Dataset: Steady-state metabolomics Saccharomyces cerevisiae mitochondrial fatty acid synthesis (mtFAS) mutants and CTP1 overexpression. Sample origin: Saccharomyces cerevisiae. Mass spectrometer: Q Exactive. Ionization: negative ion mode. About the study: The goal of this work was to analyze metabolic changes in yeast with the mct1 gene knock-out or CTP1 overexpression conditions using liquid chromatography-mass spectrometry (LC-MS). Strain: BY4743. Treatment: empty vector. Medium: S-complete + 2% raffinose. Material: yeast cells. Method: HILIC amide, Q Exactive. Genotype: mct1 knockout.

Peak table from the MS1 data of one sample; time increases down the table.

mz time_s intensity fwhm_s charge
75.009 1054 1.9e6 1 -
111.009 1056 7.8e6 2 1
96.970 1056 5.0e6 2 -
78.959 1056 4.5e6 1 -
194.906 1056 3.3e6 1 -
116.929 1056 2.9e6 2 -
96.960 1056 1.6e6 2 -
78.959 1057 2.3e6 1 -
75.009 1058 2.7e6 1 -
96.970 1061 5.0e6 5 -
111.009 1061 7.9e6 5 1
194.906 1061 3.6e6 4 -
134.895 1061 1.9e6 5 -
75.009 1062 3.8e6 1 -
75.009 1063 3.3e6 2 -
111.009 1064 8.6e6 2 1
194.906 1064 4.5e6 2 -
116.929 1064 3.1e6 2 -
134.895 1064 1.9e6 2 -
338.989 1064 1.4e6 2 1
98.025 1067 1.9e6 22 -
96.970 1069 4.5e6 5 -
78.959 1069 4.2e6 2 -
116.929 1069 3.0e6 6 -
111.009 1069 8.5e6 6 1
194.906 1069 5.0e6 3 1
134.895 1069 2.4e6 2 -
133.015 1069 1.6e6 4 1
75.009 1072 3.7e6 2 -
75.009 1074 3.1e6 2 -
111.009 1076 8.7e6 4 1
194.906 1076 5.4e6 4 -
96.970 1076 4.5e6 3 -
78.959 1076 4.1e6 6 -
134.895 1076 2.3e6 4 -
75.009 1081 3.7e6 3 -
96.970 1085 4.2e6 6 -
98.025 1086 1.7e6 16 -
96.970 1088 4.3e6 3 -
96.970 1090 4.2e6 3 -
78.959 1092 3.8e6 30 -
96.970 1093 4.0e6 11 -
98.025 1096 1.8e6 23 -
75.009 1097 3.2e6 3 1
75.009 1104 3.1e6 3 -
96.970 1105 3.7e6 4 -
96.970 1112 3.2e6 7 -
96.970 1118 2.9e6 4 -
111.009 1119 1.9e6 4 -
96.970 1124 2.9e6 7 -
111.009 1124 1.5e6 8 -
78.959 1129 2.0e6 1 -
96.970 1130 2.5e6 2 -
96.970 1133 2.3e6 2 -
75.009 1134 2.2e6 7 -
96.970 1140 2.4e6 13 -
96.970 1150 2.0e6 8 -
75.009 1156 1.7e6 2 -
96.970 1160 1.9e6 2 -
75.009 1160 1.9e6 5 -
96.970 1162 1.9e6 4 -
75.009 1162 2.1e6 5 -
75.009 1167 1.6e6 2 -
96.970 1169 1.9e6 2 -
75.009 1170 1.6e6 4 -
78.959 1171 1.7e6 16 -
96.970 1172 1.8e6 10 -
75.009 1174 1.8e6 4 -
96.970 1181 1.7e6 8 -
96.970 1196 1.7e6 8 -
